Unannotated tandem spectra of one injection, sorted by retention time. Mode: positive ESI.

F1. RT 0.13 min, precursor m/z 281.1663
M/Z | intensity
151.0277 | 999
150.0255 | 793
149.0220 | 605
281.1674 | 389
207.0910 | 234
206.0875 | 110
121.0267 | 52
205.0837 | 36
161.0009 | 29
122.0327 | 27
123.0297 | 23

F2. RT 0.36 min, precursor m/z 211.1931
M/Z | intensity
88.1116 | 999
211.1897 | 271
193.0833 | 123
193.1190 | 94
149.0556 | 92
151.0714 | 91
151.1054 | 63
165.0896 | 54
123.0771 | 39
91.0529 | 29
105.0330 | 28
109.0668 | 27
169.1026 | 25
165.0688 | 25

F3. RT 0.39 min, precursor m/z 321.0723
M/Z | intensity
235.0331 | 999
321.0705 | 675
140.9911 | 312
238.8818 | 180
138.9362 | 120
121.0279 | 110
112.8954 | 95
98.9184 | 80
262.9243 | 70
96.9218 | 70
140.9368 | 63
220.9422 | 63
260.9289 | 63
246.7857 | 47

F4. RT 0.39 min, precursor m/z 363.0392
M/Z | intensity
363.0377 | 999
276.9990 | 507
280.8970 | 148
116.8916 | 121
114.8917 | 63
166.9499 | 54
112.8959 | 39
131.0092 | 35
136.9382 | 28
264.9232 | 25
265.0335 | 19
262.9214 | 18
198.9517 | 18
345.2050 | 17

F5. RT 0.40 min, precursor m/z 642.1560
M/Z | intensity
642.1608 | 999
292.8722 | 843
559.9979 | 760
316.9214 | 673
294.8737 | 604
136.9397 | 563
544.0186 | 538
218.9422 | 461
478.0029 | 457
395.9881 | 425
543.8778 | 340
606.2477 | 336
380.0124 | 331
234.9151 | 326

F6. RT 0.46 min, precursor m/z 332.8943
M/Z | intensity
136.9400 | 999
234.9169 | 806
332.8943 | 338

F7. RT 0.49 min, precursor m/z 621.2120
M/Z | intensity
621.2115 | 999
425.1360 | 159
572.3275 | 20
577.2253 | 16
463.0942 | 12
523.2319 | 10
561.2452 | 10
337.0949 | 9
523.2787 | 9
522.9930 | 8
619.2242 | 8
409.1640 | 7
561.0663 | 6
234.9193 | 6

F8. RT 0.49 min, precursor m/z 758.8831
M/Z | intensity
758.8843 | 999
578.9075 | 714
714.9361 | 564
425.1332 | 350
699.1285 | 331
562.9283 | 313
697.1187 | 308
316.9206 | 282
560.9376 | 281
661.0372 | 271
660.9047 | 237
594.8901 | 225
480.9445 | 217
698.7177 | 157

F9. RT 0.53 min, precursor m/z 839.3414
M/Z | intensity
453.1682 | 999
425.1370 | 565
839.3422 | 135

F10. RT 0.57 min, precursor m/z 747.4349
M/Z | intensity
747.4409 | 999
453.1673 | 335
437.1931 | 45
415.2166 | 36
455.1655 | 33
416.2078 | 27
432.2377 | 22
425.1491 | 20
433.2435 | 19
454.1856 | 19
333.3282 | 12
416.2278 | 11
469.1899 | 11
332.8967 | 10

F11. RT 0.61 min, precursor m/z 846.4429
M/Z | intensity
415.2118 | 999
432.2383 | 619
846.4446 | 241
119.0854 | 146
281.1389 | 126
135.0802 | 50
397.2020 | 43
295.1183 | 41

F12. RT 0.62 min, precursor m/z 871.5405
M/Z | intensity
871.5430 | 999
456.1720 | 587
455.1700 | 482
457.1743 | 348
454.1709 | 151
453.1669 | 61

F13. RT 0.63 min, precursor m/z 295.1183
M/Z | intensity
133.0634 | 999
295.1171 | 802
277.2167 | 587
277.1047 | 167
105.0682 | 123
253.0983 | 123
151.0780 | 109
249.2281 | 103
278.2313 | 74
162.0981 | 72
107.0863 | 68
121.1049 | 65
123.0867 | 59
119.0911 | 58

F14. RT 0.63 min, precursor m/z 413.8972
M/Z | intensity
263.1214 | 999
119.0881 | 580
397.2758 | 558
396.3027 | 501
160.1354 | 496
88.1118 | 394
59.0532 | 344
396.3227 | 223
133.0639 | 194
119.0803 | 122
107.0831 | 116
405.3381 | 113
89.0623 | 53

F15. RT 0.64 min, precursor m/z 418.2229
M/Z | intensity
418.2204 | 999
119.0860 | 375
120.0885 | 348
121.0923 | 120
135.0799 | 33
137.0847 | 27
284.1526 | 27
136.0832 | 26
133.0656 | 26
283.1416 | 21
401.1727 | 17
401.2028 | 16
122.0954 | 15
383.2267 | 14

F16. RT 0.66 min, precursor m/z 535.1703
M/Z | intensity
453.1684 | 999
535.1691 | 166
437.1901 | 47

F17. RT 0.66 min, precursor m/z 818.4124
M/Z | intensity
415.2123 | 999
432.2369 | 574
818.4141 | 449
387.1833 | 382
404.2124 | 139
119.0856 | 103
281.1375 | 47
135.0807 | 25

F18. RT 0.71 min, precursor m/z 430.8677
M/Z | intensity
133.0659 | 999
297.1339 | 830
279.1247 | 303
119.0844 | 231
415.2113 | 178
413.2020 | 177
395.3108 | 161
297.2274 | 128
414.2059 | 115
413.3028 | 108
133.0957 | 90
135.0803 | 76
105.0749 | 72
414.1891 | 65

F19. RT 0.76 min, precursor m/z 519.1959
M/Z | intensity
437.1942 | 999
519.1976 | 216
459.1769 | 150
416.2154 | 45
502.2841 | 25

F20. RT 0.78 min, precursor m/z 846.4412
M/Z | intensity
415.2121 | 999
432.2389 | 269
846.4444 | 145
119.0853 | 96
281.1389 | 82
135.0803 | 31
397.2002 | 25
295.1187 | 21

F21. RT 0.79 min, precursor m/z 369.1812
M/Z | intensity
313.1210 | 999
369.1854 | 695
257.0571 | 115
83.0505 | 88
175.0146 | 83
352.2794 | 71
227.0442 | 59
55.0605 | 23

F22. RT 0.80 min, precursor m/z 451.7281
M/Z | intensity
415.3093 | 999
332.1326 | 670
433.3385 | 446
391.3399 | 424
331.1209 | 418
331.1372 | 390
175.0160 | 365
239.1461 | 355
345.2941 | 342
405.3339 | 308
387.3341 | 301
395.0931 | 244
416.3376 | 188
395.1149 | 183

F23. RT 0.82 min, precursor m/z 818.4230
M/Z | intensity
387.1924 | 999
818.4233 | 512
415.2101 | 442
404.2186 | 339
432.2390 | 158
331.1302 | 83
119.0853 | 36
416.2199 | 26
801.3888 | 22
801.4171 | 21

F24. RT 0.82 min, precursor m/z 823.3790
M/Z | intensity
437.1929 | 999
823.3803 | 645
409.1702 | 232
455.1661 | 38
453.1644 | 34

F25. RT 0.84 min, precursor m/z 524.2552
M/Z | intensity
451.1659 | 999
524.2581 | 292
395.1007 | 169
331.1317 | 96
507.2271 | 87
433.1535 | 72
387.1934 | 70
377.0919 | 48

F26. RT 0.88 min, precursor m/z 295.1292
M/Z | intensity
133.0643 | 999
277.2171 | 449
278.1815 | 220
217.1935 | 178
161.0964 | 174
204.1093 | 118
222.1200 | 115
162.0966 | 112
277.2006 | 91
151.0714 | 88
121.1035 | 79
235.1707 | 67
97.0268 | 65
131.0857 | 63

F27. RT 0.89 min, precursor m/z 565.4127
M/Z | intensity
565.4113 | 999
509.2176 | 255
556.9001 | 168
59.0617 | 133
505.3248 | 50
451.1669 | 35
159.1387 | 30
89.0612 | 29
203.1654 | 29
505.1632 | 28
557.3980 | 25
191.1271 | 23
189.1493 | 22
133.0846 | 21

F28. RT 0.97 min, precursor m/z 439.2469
M/Z | intensity
119.0848 | 999
439.2418 | 749
261.1126 | 551
133.0635 | 117
305.1757 | 74
421.3267 | 69
319.1516 | 56
111.0440 | 55
403.3078 | 38
403.3307 | 33
229.1203 | 32
113.0625 | 30
379.1161 | 28
403.3537 | 25

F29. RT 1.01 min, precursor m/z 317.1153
M/Z | intensity
317.1151 | 999
282.2491 | 350
300.2618 | 193
281.2462 | 55
256.9636 | 49
264.2368 | 47
246.2288 | 27
299.2583 | 27
300.1369 | 19
254.2558 | 18
133.1018 | 11
236.2380 | 10
141.1275 | 9
81.0708 | 9

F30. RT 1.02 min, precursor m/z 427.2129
M/Z | intensity
119.0845 | 999
59.0621 | 889
391.3257 | 460
410.2952 | 286
418.3075 | 263
363.3316 | 232
410.2124 | 208
410.3260 | 180
88.1139 | 157
367.1869 | 148
409.2588 | 130
409.3259 | 130
395.1910 | 128
262.9767 | 125

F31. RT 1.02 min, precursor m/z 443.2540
M/Z | intensity
443.2556 | 999
59.0618 | 282
389.3405 | 173
398.2025 | 80
264.1339 | 50
407.3422 | 41
119.0841 | 36
407.3588 | 35
426.2448 | 32
408.3456 | 26
147.1186 | 25
277.2267 | 21
426.2754 | 20
120.0863 | 20

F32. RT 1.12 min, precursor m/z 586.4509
M/Z | intensity
586.4503 | 999
274.2738 | 132
569.4268 | 123
173.1544 | 35
59.0523 | 26
371.2354 | 21
115.1121 | 20
177.1070 | 13
231.1885 | 12
159.1374 | 12
277.2038 | 11
205.1389 | 10
569.3051 | 10
551.3978 | 9

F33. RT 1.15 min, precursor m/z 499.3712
M/Z | intensity
499.3696 | 999
490.8628 | 166
59.0618 | 130
159.1376 | 52
437.2621 | 44
133.0864 | 41
464.3501 | 37
463.3751 | 37
482.3804 | 35
281.2425 | 31
456.2126 | 29
373.9577 | 26
102.1266 | 24
89.0623 | 22

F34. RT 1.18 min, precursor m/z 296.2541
M/Z | intensity
149.0228 | 999
279.1593 | 214
205.0847 | 158
296.2557 | 124
121.0273 | 30

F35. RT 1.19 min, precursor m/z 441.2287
M/Z | intensity
441.2277 | 999
119.0851 | 256
424.3374 | 254
59.0633 | 167
423.3494 | 162
377.3343 | 158
405.3303 | 137
387.3248 | 117
383.3217 | 116
405.3526 | 68
284.1696 | 64
283.1739 | 64
323.2687 | 53
380.9494 | 50

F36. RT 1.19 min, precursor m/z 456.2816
M/Z | intensity
456.2809 | 999
156.1375 | 124
59.0620 | 88
439.3363 | 60
421.3293 | 53
375.3268 | 23
403.3237 | 23
88.1120 | 21
119.0846 | 19
439.2324 | 19
420.3581 | 18
447.8339 | 18
397.2034 | 17
251.2006 | 17

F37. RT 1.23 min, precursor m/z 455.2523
M/Z | intensity
455.2514 | 999
59.0629 | 392
119.0857 | 68
446.8291 | 55
391.3588 | 51
419.3535 | 46
395.3551 | 39
438.3411 | 31
401.3402 | 31
437.3597 | 28
279.1221 | 18
414.2829 | 17
133.0642 | 15
383.3405 | 15

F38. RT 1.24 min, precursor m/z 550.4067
M/Z | intensity
550.4059 | 999
533.2548 | 504
119.0847 | 167
541.8865 | 152
272.2563 | 143
265.1108 | 84
479.3623 | 68
159.1367 | 61
491.2698 | 57
533.3854 | 56
399.1737 | 53
477.2225 | 53
293.1948 | 52
542.3890 | 42

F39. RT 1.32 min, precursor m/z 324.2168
M/Z | intensity
324.2136 | 999
149.0210 | 600
279.1604 | 472
205.0825 | 267
279.1906 | 76
307.2480 | 53
307.1564 | 32
163.1512 | 23
131.0852 | 21
289.1570 | 21
279.0869 | 20

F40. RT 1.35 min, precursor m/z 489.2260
M/Z | intensity
489.2263 | 999
59.0625 | 221
472.2778 | 104
416.2202 | 66
119.0871 | 40
249.1079 | 30
431.1886 | 30
135.0810 | 25
310.1775 | 25
282.1386 | 24
133.0636 | 23
472.2983 | 18
418.3726 | 17
471.2868 | 15

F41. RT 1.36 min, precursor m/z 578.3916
M/Z | intensity
520.3398 | 999
578.3928 | 177
184.0726 | 101
502.3291 | 60

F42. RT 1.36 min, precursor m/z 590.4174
M/Z | intensity
590.4245 | 999
531.2462 | 272
573.3992 | 196
415.2090 | 39
291.2329 | 34
335.2640 | 25
573.4574 | 23
104.1050 | 19
447.2713 | 19
555.3870 | 14
177.1091 | 14
427.2908 | 13
247.2108 | 12
279.2282 | 12

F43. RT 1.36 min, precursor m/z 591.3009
M/Z | intensity
532.2517 | 999
574.2381 | 898
574.3995 | 803
531.3279 | 744
559.4057 | 374
59.0620 | 364
573.4115 | 252
558.3124 | 237
573.4329 | 227
574.4214 | 198
531.2053 | 182
89.0618 | 156
448.2732 | 134
368.0610 | 121

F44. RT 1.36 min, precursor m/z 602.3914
M/Z | intensity
544.3402 | 999
602.3941 | 160
184.0713 | 92
526.3248 | 35
542.3183 | 33
104.1072 | 29

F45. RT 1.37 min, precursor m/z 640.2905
M/Z | intensity
640.2939 | 999
558.2970 | 428
542.3241 | 349
537.1876 | 270
483.2500 | 84
580.2597 | 70
499.2150 | 59
477.1689 | 56
262.0871 | 54
268.9776 | 35
360.0460 | 31
522.3424 | 23
507.2485 | 23
582.2310 | 15

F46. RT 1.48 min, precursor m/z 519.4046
M/Z | intensity
460.2503 | 999
519.4010 | 472
314.2780 | 325
501.3949 | 277
146.9811 | 231
459.2517 | 157
313.2715 | 99
403.3575 | 78
465.3694 | 66
483.3815 | 57
451.1647 | 26
369.2795 | 23
405.3059 | 23
323.2768 | 22

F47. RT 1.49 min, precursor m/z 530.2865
M/Z | intensity
389.2681 | 999
471.2497 | 597
281.2479 | 471
495.4009 | 303
513.4119 | 279
317.2693 | 259
477.3999 | 250
518.3238 | 176
299.2578 | 130
263.2376 | 127
441.3735 | 89
483.2446 | 80
459.3893 | 75
203.1821 | 72

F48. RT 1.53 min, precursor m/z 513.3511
M/Z | intensity
513.3523 | 999
496.4036 | 183
328.2074 | 138
327.2044 | 131
478.3961 | 91
133.0862 | 52
477.3909 | 50
442.3683 | 41
460.3912 | 39
432.3909 | 37
495.3907 | 36
89.0619 | 31
495.3369 | 29
177.1091 | 27

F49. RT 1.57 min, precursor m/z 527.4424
M/Z | intensity
527.4411 | 999
59.0631 | 195
492.3785 | 39
486.2935 | 39
104.1059 | 26
510.3904 | 23
510.3031 | 22
467.1849 | 19
301.1409 | 18
519.3087 | 16
510.3263 | 16
467.1605 | 15
494.3144 | 12
474.3768 | 12

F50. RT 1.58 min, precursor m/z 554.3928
M/Z | intensity
496.3394 | 999
184.0727 | 160
554.3925 | 145
478.3261 | 77
104.1073 | 24

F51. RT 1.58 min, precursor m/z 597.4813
M/Z | intensity
597.4728 | 999
496.3361 | 253
59.0632 | 92
496.3645 | 62
184.0720 | 43
317.1219 | 37
537.3525 | 36
319.1129 | 34
513.1745 | 28
534.3002 | 25
104.1064 | 23
219.1718 | 22
537.2920 | 21
535.2982 | 18

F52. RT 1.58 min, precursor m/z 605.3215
M/Z | intensity
605.3215 | 999
547.3579 | 627
546.3527 | 75
59.0626 | 55
184.0744 | 52
603.5115 | 31

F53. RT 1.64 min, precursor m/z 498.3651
M/Z | intensity
184.0742 | 999
480.3366 | 777
185.0777 | 489
186.0777 | 380
104.1079 | 257
417.3749 | 125
105.1113 | 105
463.3782 | 73
445.3730 | 73
315.2814 | 61
496.7658 | 59
125.0009 | 58
481.3946 | 51
86.0979 | 48

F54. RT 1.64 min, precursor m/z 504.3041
M/Z | intensity
504.3109 | 999
363.2910 | 271
486.3035 | 124
445.2775 | 64
487.3649 | 36
486.3940 | 22
332.2957 | 19
147.1150 | 18
469.3800 | 16
443.2511 | 16
121.1023 | 15
345.2782 | 14
189.1708 | 14
289.2501 | 13

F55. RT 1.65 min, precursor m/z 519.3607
M/Z | intensity
460.2528 | 999
459.2485 | 192
104.1078 | 93
314.2776 | 67
146.9820 | 50
105.1112 | 28
313.2749 | 25
501.3964 | 20

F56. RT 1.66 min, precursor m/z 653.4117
M/Z | intensity
526.3019 | 999
593.2425 | 188
594.2997 | 145
534.2946 | 92
375.1749 | 91
104.1075 | 84
375.1956 | 77
633.1793 | 75
593.2826 | 73
301.1462 | 69
515.3900 | 68
262.0788 | 56
595.3815 | 49
496.7863 | 44

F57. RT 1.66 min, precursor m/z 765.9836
M/Z | intensity
518.3226 | 999
765.9874 | 290
459.2498 | 220
519.3282 | 57

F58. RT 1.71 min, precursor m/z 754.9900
M/Z | intensity
518.3214 | 999
496.3397 | 708
754.9919 | 440
459.2459 | 151
478.3304 | 57
519.3249 | 53
184.0728 | 48
104.1072 | 36
497.3415 | 30

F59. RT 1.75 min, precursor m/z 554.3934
M/Z | intensity
496.3401 | 999
554.3936 | 156
184.0730 | 109
478.3285 | 66
104.1069 | 27

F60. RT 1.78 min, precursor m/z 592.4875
M/Z | intensity
557.4575 | 999
592.4844 | 501
279.2316 | 472
277.2153 | 208
575.4659 | 204
539.4459 | 94
532.3364 | 71
463.3745 | 54
59.0627 | 50
574.4561 | 44
461.3611 | 41
534.2987 | 39
449.3574 | 27
518.3355 | 27

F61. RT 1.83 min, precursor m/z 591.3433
M/Z | intensity
573.4537 | 999
511.4355 | 334
279.2330 | 268
59.0620 | 231
555.4356 | 228
101.1079 | 199
435.1775 | 159
387.3213 | 148
574.4495 | 122
531.3295 | 110
556.4515 | 105
229.0052 | 103
533.3517 | 103
559.3915 | 101

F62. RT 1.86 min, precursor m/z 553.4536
M/Z | intensity
553.4531 | 999
497.0915 | 185
59.0621 | 161
535.4060 | 152
536.4327 | 93
88.1124 | 81
518.3961 | 65
536.4108 | 54
518.4205 | 54
500.3762 | 42
493.2068 | 42
235.1395 | 36
433.1059 | 30
184.0695 | 26

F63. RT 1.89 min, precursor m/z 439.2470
M/Z | intensity
319.1945 | 999
439.2462 | 749
379.2181 | 229
263.1283 | 71
135.0789 | 51
207.1031 | 48
320.2027 | 34
133.0606 | 33
305.1750 | 26
337.2080 | 23
119.0840 | 23

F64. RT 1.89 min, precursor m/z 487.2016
M/Z | intensity
487.1992 | 999
219.0531 | 114
353.1291 | 74
470.2619 | 22
470.3845 | 21
485.6616 | 21
416.3646 | 19
452.3889 | 16
443.3412 | 16
209.0808 | 13
406.3575 | 12
263.1587 | 9
265.1682 | 8
157.0621 | 8

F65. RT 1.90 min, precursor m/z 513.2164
M/Z | intensity
457.1516 | 999
513.2159 | 470
250.9833 | 24

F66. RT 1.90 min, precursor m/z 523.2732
M/Z | intensity
184.0733 | 999
505.3470 | 591
185.0760 | 267
104.1076 | 240
523.2670 | 203
59.0630 | 59
105.1106 | 55
124.9995 | 54
340.2936 | 51
521.6990 | 46
86.0976 | 29

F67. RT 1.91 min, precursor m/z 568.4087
M/Z | intensity
510.3553 | 999
568.4094 | 246
184.0730 | 193
492.3427 | 48
509.2765 | 23

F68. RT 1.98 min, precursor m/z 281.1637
M/Z | intensity
151.0287 | 999
150.0263 | 750
149.0239 | 515
281.1641 | 250
207.0916 | 165
206.0861 | 57
121.0296 | 41
205.0860 | 37
265.0251 | 34
122.0322 | 26
93.0324 | 26

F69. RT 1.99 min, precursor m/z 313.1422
M/Z | intensity
149.0237 | 999
313.1443 | 662
91.0558 | 647
205.0861 | 312
296.2133 | 62
295.2419 | 31
239.0833 | 28
233.1475 | 28
220.1401 | 27
211.1133 | 26
235.1463 | 21
57.0715 | 20
220.1207 | 20

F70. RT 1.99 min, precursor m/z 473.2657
M/Z | intensity
473.2638 | 999
59.0619 | 127
327.2923 | 10
471.7653 | 9
301.1460 | 9
146.9795 | 9
438.3716 | 6
420.3668 | 5

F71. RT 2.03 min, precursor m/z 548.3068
M/Z | intensity
548.3107 | 999
531.2748 | 991
119.0855 | 333
489.2379 | 146
397.2012 | 132
263.1277 | 126
411.1798 | 72
133.0645 | 70
307.1183 | 47
184.0724 | 45
104.1071 | 40
530.3629 | 25
235.1491 | 23

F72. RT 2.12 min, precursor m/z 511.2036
M/Z | intensity
184.0730 | 999
493.3497 | 539
511.1992 | 414
185.0765 | 277
104.1074 | 215
455.1377 | 150
105.1106 | 61
328.2930 | 59
124.9993 | 51
492.3441 | 36
86.0973 | 36
434.2727 | 28
258.1106 | 26
327.2896 | 24

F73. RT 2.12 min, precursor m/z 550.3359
M/Z | intensity
533.2814 | 999
119.0854 | 188
120.0888 | 105
399.2086 | 66
532.2772 | 47
264.1311 | 45
398.2046 | 41
133.0646 | 40
413.1856 | 39
263.1281 | 29
490.2185 | 28
265.1349 | 24
134.0676 | 23
412.1855 | 22

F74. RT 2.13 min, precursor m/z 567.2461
M/Z | intensity
59.0622 | 999
549.4595 | 708
532.4404 | 641
507.3244 | 610
319.1928 | 533
531.4225 | 464
526.2359 | 342
550.4525 | 318
549.3967 | 269
507.3531 | 180
526.2510 | 175
507.2614 | 164
507.2903 | 164
489.3332 | 146

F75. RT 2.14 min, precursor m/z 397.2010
M/Z | intensity
397.2009 | 999
119.0854 | 544
263.1259 | 114
135.0804 | 48
231.0775 | 25
296.1905 | 24
197.1293 | 24
199.1097 | 22
133.0630 | 22
380.3375 | 18
107.0881 | 18
173.0945 | 17
379.3434 | 15
157.1055 | 15

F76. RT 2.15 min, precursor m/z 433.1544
M/Z | intensity
433.1545 | 999
377.0928 | 220
321.0298 | 105
335.1797 | 60
223.0527 | 45
244.9980 | 43
147.1160 | 41
279.1139 | 34
271.2077 | 27
215.1418 | 24
416.2126 | 19
147.0194 | 16
57.0714 | 13
119.0857 | 11

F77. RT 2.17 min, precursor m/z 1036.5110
M/Z | intensity
531.2748 | 999
1036.5129 | 501
548.3013 | 470
397.2006 | 68
411.1833 | 38
119.0850 | 32
307.1172 | 21

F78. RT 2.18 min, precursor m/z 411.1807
M/Z | intensity
411.1783 | 999
133.0635 | 627
310.1687 | 282
351.2227 | 87
261.1134 | 85
215.1123 | 64
243.1043 | 57
393.3385 | 35
351.1859 | 35
105.0690 | 34
375.3304 | 31
277.1063 | 27
394.3506 | 25
351.2011 | 24

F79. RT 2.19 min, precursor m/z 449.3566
M/Z | intensity
449.3618 | 999
431.3552 | 199
413.3273 | 110
403.3537 | 63
413.3558 | 59
319.2304 | 42
59.0640 | 37
393.0792 | 35
403.3768 | 26
319.2569 | 26
119.0859 | 24
385.3329 | 23
249.1915 | 18
431.3839 | 18

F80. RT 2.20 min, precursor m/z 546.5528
M/Z | intensity
487.2757 | 999
341.3050 | 367
146.9814 | 202
529.2531 | 44
361.1037 | 33
184.0732 | 28
531.2710 | 27
86.0971 | 22

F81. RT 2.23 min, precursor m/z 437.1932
M/Z | intensity
437.1940 | 999
377.1981 | 392
295.1939 | 221
377.1262 | 58
336.2238 | 28
303.1201 | 25
395.2003 | 17
355.2197 | 16
313.1999 | 16
396.2423 | 15
355.2603 | 14
396.2751 | 14
261.0439 | 11
395.2236 | 9

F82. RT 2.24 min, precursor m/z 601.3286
M/Z | intensity
601.3262 | 999
71.0615 | 150
583.4244 | 23
541.3691 | 21
541.1968 | 19
345.2081 | 19
541.3201 | 17
583.3683 | 15
583.4583 | 11
323.2831 | 7
301.1392 | 7
533.2640 | 7
415.2555 | 6
583.3810 | 5

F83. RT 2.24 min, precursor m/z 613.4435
M/Z | intensity
613.4412 | 999
553.2552 | 508
578.4853 | 465
596.4965 | 310
560.4771 | 227
392.3619 | 43
279.2307 | 34
436.3517 | 33
406.3754 | 31
542.4636 | 26
280.2321 | 21
577.4839 | 20
335.2162 | 17
361.2357 | 16

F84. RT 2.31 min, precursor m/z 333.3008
M/Z | intensity
151.0955 | 999
149.0583 | 571
316.1659 | 474
241.2691 | 358
89.0609 | 348
302.2384 | 320
186.1214 | 283
220.1235 | 273
208.0270 | 266
316.2512 | 246
316.2639 | 246
139.0503 | 217
100.0385 | 207
98.9895 | 183

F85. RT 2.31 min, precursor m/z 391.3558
M/Z | intensity
149.0226 | 999
391.3562 | 422
167.0327 | 133
279.1565 | 97
59.0619 | 96
261.1449 | 37
71.0875 | 36
113.1304 | 27
121.0269 | 25
57.0724 | 22

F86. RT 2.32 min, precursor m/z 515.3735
M/Z | intensity
515.3704 | 999
265.1776 | 156
247.1667 | 120
273.1824 | 92
291.1954 | 65
498.4189 | 37
411.1725 | 27
293.2080 | 21
462.3998 | 20
455.1853 | 15
462.3814 | 14
444.3885 | 11
434.4198 | 11
480.3329 | 10

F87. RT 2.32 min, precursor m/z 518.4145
M/Z | intensity
459.2505 | 999
501.3934 | 354
462.1856 | 268
501.2202 | 226
433.1510 | 186
483.3877 | 182
377.0888 | 144
238.1430 | 129
461.1847 | 117
238.1565 | 110
104.1066 | 104
335.1818 | 97
237.1518 | 95
465.3782 | 94

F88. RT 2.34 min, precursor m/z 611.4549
M/Z | intensity
576.4697 | 999
594.4855 | 884
558.4618 | 399
551.4331 | 295
279.2328 | 203
295.1969 | 202
280.2351 | 181
524.3651 | 180
404.3622 | 148
575.4715 | 105
540.4448 | 92
593.4835 | 56
403.3562 | 48
295.2250 | 46

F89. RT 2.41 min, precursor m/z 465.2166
M/Z | intensity
235.1483 | 999
331.1475 | 942
220.1264 | 336
223.1481 | 233
237.1641 | 201
281.1081 | 115
361.2017 | 93
405.2227 | 84
197.0738 | 69
225.0694 | 59
447.3506 | 58
301.1412 | 58
119.0863 | 53
412.3438 | 50

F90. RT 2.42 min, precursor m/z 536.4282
M/Z | intensity
519.4077 | 999
501.3877 | 498
347.2958 | 255
223.1679 | 195
383.2942 | 191
478.1952 | 187
281.0517 | 137
419.3112 | 117
331.3057 | 98
329.2835 | 93
518.3636 | 92
163.1479 | 90
221.1546 | 79
184.0783 | 76

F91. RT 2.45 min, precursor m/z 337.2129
M/Z | intensity
59.0625 | 999
337.2153 | 821
279.0965 | 138
157.1030 | 27
275.1866 | 20

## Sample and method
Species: Homo sapiens
Study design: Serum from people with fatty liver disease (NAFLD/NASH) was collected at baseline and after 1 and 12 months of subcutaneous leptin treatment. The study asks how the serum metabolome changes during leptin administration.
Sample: method: positive mode QTOF; treatment: subcutaneous leptin; time: baseline; material: serum; clinical group: fatty liver disease (NAFLD)
Title: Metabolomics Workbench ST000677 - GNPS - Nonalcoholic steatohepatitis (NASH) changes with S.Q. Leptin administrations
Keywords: Metabolomics Workbench, ST000677, MS analysis
